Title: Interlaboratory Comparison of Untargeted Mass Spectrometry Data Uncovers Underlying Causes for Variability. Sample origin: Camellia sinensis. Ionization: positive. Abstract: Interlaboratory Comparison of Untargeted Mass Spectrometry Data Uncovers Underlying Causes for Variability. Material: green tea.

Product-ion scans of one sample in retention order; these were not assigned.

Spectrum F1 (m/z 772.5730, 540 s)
184.074 944
185.077 70
195.002 35
382.865 25
754.538 999
755.540 472
756.539 143

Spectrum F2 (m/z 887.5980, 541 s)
591.259 999
592.263 349
593.262 83
607.253 96
608.259 129
609.269 552
610.273 225
611.275 52
612.280 22
869.556 419
870.561 263
871.567 89
872.571 21

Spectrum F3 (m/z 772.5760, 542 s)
184.074 908
185.077 43
195.002 24
754.536 999
755.541 506
756.547 124
757.545 38

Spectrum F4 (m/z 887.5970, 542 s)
591.261 999
592.264 421
593.269 83
594.268 23
607.256 124
608.261 113
609.272 581
610.273 267
611.278 61
869.557 511
870.558 295
871.568 107
872.574 33

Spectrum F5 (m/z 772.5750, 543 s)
184.074 999
185.076 64
195.003 21
631.569 21
754.540 954
755.540 452
756.544 125
757.537 23
772.571 51

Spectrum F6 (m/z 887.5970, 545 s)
591.260 999
592.263 421
593.265 97
607.254 63
608.261 134
609.270 580
610.271 222
611.271 65
869.558 450
870.556 302
871.565 86

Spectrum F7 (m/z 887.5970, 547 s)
591.259 999
592.263 390
593.265 82
607.257 95
608.259 134
609.269 628
610.275 224
611.275 51
869.556 488
870.559 278
871.559 95

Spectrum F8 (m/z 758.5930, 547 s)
184.074 999
185.076 64

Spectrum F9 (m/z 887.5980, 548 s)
591.260 999
592.264 456
593.266 115
607.255 67
608.263 130
609.271 670
610.274 233
611.277 40
869.558 529
870.560 352
871.565 104

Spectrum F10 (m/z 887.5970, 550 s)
559.240 24
591.260 999
592.264 435
593.264 102
607.255 86
608.261 146
609.271 654
610.272 261
611.271 39
869.557 493
870.561 330
871.563 99

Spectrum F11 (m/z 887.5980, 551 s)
591.260 999
592.265 328
593.267 93
607.253 94
608.261 158
609.270 584
610.273 209
611.275 50
869.557 487
870.560 292
871.563 83

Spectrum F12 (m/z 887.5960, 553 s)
591.260 999
592.262 420
593.266 74
607.256 81
608.261 144
609.270 617
610.274 260
611.271 62
869.555 474
870.558 303
871.568 92

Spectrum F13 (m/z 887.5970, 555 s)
591.260 999
592.264 385
593.266 85
607.253 88
608.260 118
609.271 567
610.274 249
611.269 42
611.294 20
869.556 433
870.560 304
871.563 104

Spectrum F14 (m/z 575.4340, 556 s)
83.084 365
85.101 263
95.085 483
97.104 542
99.077 250
107.083 244
109.103 999
123.115 362
145.104 240
157.099 470
239.239 465
263.237 293
267.268 276
341.322 284
380.977 249
382.866 479
415.315 316
533.466 244

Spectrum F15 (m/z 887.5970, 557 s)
591.260 999
592.262 417
593.266 77
607.254 76
608.259 139
609.269 631
610.273 232
611.279 44
869.557 458
870.560 308
871.562 82

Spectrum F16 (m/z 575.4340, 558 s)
81.071 282
83.085 397
95.087 999
109.102 474
111.117 678
123.116 341
135.122 367
165.160 289
261.224 453
263.235 642
265.255 368
284.884 383
313.273 481
382.873 344
495.108 481
533.456 367
534.460 685
559.216 287

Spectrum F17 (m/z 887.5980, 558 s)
591.260 999
592.263 397
593.265 73
607.252 68
608.261 129
609.270 605
610.272 273
611.274 54
869.556 444
870.560 279
871.564 102

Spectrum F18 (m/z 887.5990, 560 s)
591.260 999
592.263 385
593.266 85
607.255 83
608.263 128
609.270 579
610.274 216
611.274 50
869.556 472
870.560 311
871.562 96
872.568 21

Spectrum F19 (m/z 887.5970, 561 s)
591.260 999
592.263 413
593.268 85
607.255 64
608.261 142
609.269 573
610.273 235
611.276 50
869.555 449
870.560 312
871.564 98
872.565 22

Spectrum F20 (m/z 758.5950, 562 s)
184.074 999
185.076 76

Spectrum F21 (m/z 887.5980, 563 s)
591.260 999
592.263 450
593.266 89
607.256 68
608.260 138
609.270 605
610.272 244
611.274 55
869.554 477
870.559 328
871.564 93
872.558 26

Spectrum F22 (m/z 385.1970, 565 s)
91.050 235
95.085 166
111.041 326
133.100 138
149.023 158
164.931 177
164.984 133
268.292 158
324.323 999
325.328 195
329.182 146
344.129 210
344.145 136
368.392 198
369.279 172

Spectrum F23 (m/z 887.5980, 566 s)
591.260 999
592.263 383
593.266 87
607.256 82
608.263 140
609.271 633
610.274 248
611.272 58
869.556 469
870.559 297
871.562 94

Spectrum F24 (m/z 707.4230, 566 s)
706.510 8
707.398 999
707.484 39

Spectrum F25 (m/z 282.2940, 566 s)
69.070 204
81.069 303
83.086 467
95.086 394
97.102 470
100.076 244
109.102 311
111.082 168
111.118 441
114.092 305
121.102 239
128.107 306
135.117 459
149.133 293
163.150 172
247.242 999
248.250 175
265.254 659

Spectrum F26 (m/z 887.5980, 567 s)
591.260 999
592.263 395
593.266 83
607.257 71
608.259 112
609.270 645
610.274 247
611.273 60
869.556 474
870.559 288
871.560 95

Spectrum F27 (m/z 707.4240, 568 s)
706.511 19
707.313 6
707.397 999
707.491 58
707.547 5
707.604 6

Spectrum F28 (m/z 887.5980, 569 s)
591.261 999
592.264 389
593.269 76
607.257 67
608.261 105
609.271 575
610.273 242
611.275 53
869.556 466
870.560 269
871.562 100
872.561 20

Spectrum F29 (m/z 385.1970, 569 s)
85.103 206
105.071 325
111.121 170
149.019 642
149.102 230
156.131 152
166.054 186
244.101 161
247.246 187
269.246 152
324.311 352
324.331 999
343.132 393
344.127 162
345.134 196
345.323 138
346.133 139
366.340 237

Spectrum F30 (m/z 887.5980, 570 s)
591.260 999
592.263 396
593.267 92
607.254 64
608.262 119
609.270 597
610.274 248
611.275 59
869.555 487
870.559 307
871.563 108

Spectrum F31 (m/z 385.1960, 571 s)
105.072 376
123.116 271
129.052 249
139.074 177
149.024 316
171.100 139
177.165 143
187.069 138
297.301 141
324.325 999
325.322 161
343.132 296
345.132 297
367.339 311
369.388 140

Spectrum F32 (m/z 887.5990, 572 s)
591.261 999
592.264 393
593.267 77
607.256 59
608.263 98
609.271 600
610.274 232
611.277 54
869.557 451
870.560 290
871.565 88

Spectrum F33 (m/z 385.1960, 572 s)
83.085 134
87.044 117
89.058 122
105.068 173
111.115 154
125.071 125
137.138 134
163.148 134
164.930 197
178.154 176
247.235 122
251.099 120
283.262 131
324.324 879
345.227 162
366.341 126
368.387 164
385.192 999

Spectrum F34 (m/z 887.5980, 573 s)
591.261 999
592.263 425
593.268 89
607.255 67
608.261 115
609.271 607
610.273 241
611.276 50
869.558 444
870.560 306
871.564 92

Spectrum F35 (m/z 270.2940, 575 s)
57.069 23
71.086 155
158.155 999
159.158 89
228.231 26

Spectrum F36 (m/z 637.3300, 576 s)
525.181 138
526.185 35
581.244 999
582.247 321
583.249 60

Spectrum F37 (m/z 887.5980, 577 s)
591.261 999
592.264 419
593.267 86
607.256 54
608.261 102
609.271 665
610.275 267
611.279 57
869.558 496
870.560 308
871.563 93
872.564 23

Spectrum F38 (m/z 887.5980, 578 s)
591.261 999
592.263 402
593.267 86
607.256 39
608.263 98
609.271 584
610.274 239
611.278 54
869.557 492
870.560 310
871.564 86

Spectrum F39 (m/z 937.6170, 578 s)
937.488 8
937.586 999
937.682 17

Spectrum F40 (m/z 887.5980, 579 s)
591.260 999
592.263 384
593.264 82
607.255 34
608.262 97
609.270 604
610.273 234
611.275 56
869.556 449
870.559 306
871.562 97

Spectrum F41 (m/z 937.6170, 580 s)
937.479 7
937.585 999
937.681 21

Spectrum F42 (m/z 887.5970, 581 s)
591.261 999
592.263 412
593.266 87
607.255 38
608.262 103
609.272 652
610.274 246
611.275 50
869.557 488
870.561 310
871.566 92

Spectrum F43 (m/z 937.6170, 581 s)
937.494 6
937.585 999
937.674 29

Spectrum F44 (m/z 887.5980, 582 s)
591.261 999
592.264 421
593.268 88
607.253 25
608.264 104
609.271 647
610.275 248
611.276 62
869.558 491
870.561 309
871.564 93

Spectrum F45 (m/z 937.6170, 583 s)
937.493 10
937.585 999
937.676 32

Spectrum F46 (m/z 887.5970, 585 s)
591.260 999
592.263 407
593.266 88
607.255 27
608.262 100
609.271 616
610.274 247
611.276 48
869.557 469
870.561 287
871.563 91

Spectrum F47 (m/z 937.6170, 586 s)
937.585 999
937.688 17

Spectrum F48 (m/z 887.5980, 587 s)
591.261 999
592.264 378
593.266 82
607.255 29
608.263 89
609.271 645
610.274 258
611.278 50
869.556 479
870.560 303
871.561 91

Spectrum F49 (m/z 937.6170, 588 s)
936.551 13
937.585 999

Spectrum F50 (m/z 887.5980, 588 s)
591.261 999
592.265 408
593.266 90
607.254 25
608.263 98
609.271 612
610.274 239
611.278 53
869.557 454
870.561 304
871.564 91
872.569 22

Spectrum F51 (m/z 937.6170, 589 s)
936.559 9
937.586 999
937.728 7

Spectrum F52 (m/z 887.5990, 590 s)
591.261 999
592.264 392
593.267 83
608.264 89
609.272 636
610.274 249
611.276 52
869.557 439
870.561 300
871.564 95

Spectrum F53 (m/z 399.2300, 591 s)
57.070 331
156.138 999
199.073 367
243.073 481
283.266 280
299.161 285
300.145 305
311.298 231

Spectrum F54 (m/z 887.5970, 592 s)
591.261 999
592.263 403
593.266 83
607.256 23
608.262 98
609.270 621
610.273 247
611.275 57
869.557 475
870.560 290
871.563 98

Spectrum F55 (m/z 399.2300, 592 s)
57.068 260
83.086 187
101.097 199
156.139 999
171.136 215
180.905 270
199.074 985
243.067 378
243.079 184
282.848 311
283.264 733
299.165 616
300.143 297
311.295 485
357.147 815
358.151 297
359.148 192

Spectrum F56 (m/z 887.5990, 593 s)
591.260 999
592.263 400
593.267 89
608.260 101
609.271 639
610.274 245
611.278 51
869.557 480
870.560 316
871.565 92

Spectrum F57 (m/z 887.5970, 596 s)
591.261 999
591.332 21
592.264 395
593.267 89
608.263 91
609.271 637
610.274 258
611.277 55
869.557 466
870.561 309
871.563 100
872.567 22

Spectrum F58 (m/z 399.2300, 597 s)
57.070 149
101.097 186
111.118 180
143.011 167
156.139 291
164.931 180
180.903 181
180.915 179
185.082 150
199.075 999
283.263 901
296.298 269
299.164 689
311.298 327
312.298 220
357.150 917
358.151 518
359.142 226

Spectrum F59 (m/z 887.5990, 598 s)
591.261 999
592.263 406
593.266 84
608.262 95
609.271 669
610.274 244
611.277 51
869.557 475
870.561 298
871.565 92

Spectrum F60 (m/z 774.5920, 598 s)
184.074 816
185.077 51
756.552 999
757.556 475
758.562 119

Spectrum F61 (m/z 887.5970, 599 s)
591.260 999
592.263 388
593.266 85
608.263 90
609.270 655
610.273 251
611.274 57
869.555 488
870.559 286
871.563 91

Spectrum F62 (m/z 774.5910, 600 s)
184.074 720
185.076 49
756.552 999
757.555 482
758.560 125

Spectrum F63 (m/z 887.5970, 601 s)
591.261 999
592.264 408
593.265 92
608.261 94
609.271 653
610.274 271
611.275 57
869.557 477
870.560 299
871.561 99

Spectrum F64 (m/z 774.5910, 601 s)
184.074 804
185.077 45
756.552 999
757.557 519
758.559 123
759.559 28

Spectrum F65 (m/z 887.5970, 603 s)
591.260 999
592.263 411
593.266 85
608.263 92
609.270 672
610.273 262
611.276 55
869.556 463
870.559 304
871.563 91

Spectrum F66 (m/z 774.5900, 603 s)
184.074 800
185.078 46
756.552 999
757.555 467
758.563 136
759.562 26

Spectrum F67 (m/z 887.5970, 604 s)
591.260 999
592.262 394
593.265 86
608.262 93
609.270 710
610.274 263
611.277 59
869.555 476
870.559 291
871.562 93

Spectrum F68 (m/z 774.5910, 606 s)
184.074 763
185.076 51
756.553 999
757.556 502
758.560 139
759.562 26

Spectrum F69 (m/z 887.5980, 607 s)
591.260 999
592.264 384
593.265 85
608.262 92
609.271 681
610.274 261
611.276 59
869.557 459
870.560 280
871.561 95
872.565 20

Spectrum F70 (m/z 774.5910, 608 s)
184.074 801
185.078 52
756.552 999
757.555 474
758.558 125
759.560 27

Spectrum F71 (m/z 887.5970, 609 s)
591.260 999
592.264 380
593.266 81
608.262 97
609.271 667
610.274 271
611.276 52
869.556 450
870.560 282
871.561 94

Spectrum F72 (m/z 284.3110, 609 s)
88.077 999
102.093 345
116.107 287
164.928 431
240.227 403

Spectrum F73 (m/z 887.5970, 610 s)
591.259 999
592.263 401
593.265 83
608.261 112
609.269 732
610.272 276
611.275 66
869.555 477
870.557 309
871.562 100
872.567 23

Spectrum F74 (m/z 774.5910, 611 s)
184.074 778
185.077 61
756.552 999
757.554 484
758.558 141
759.554 23
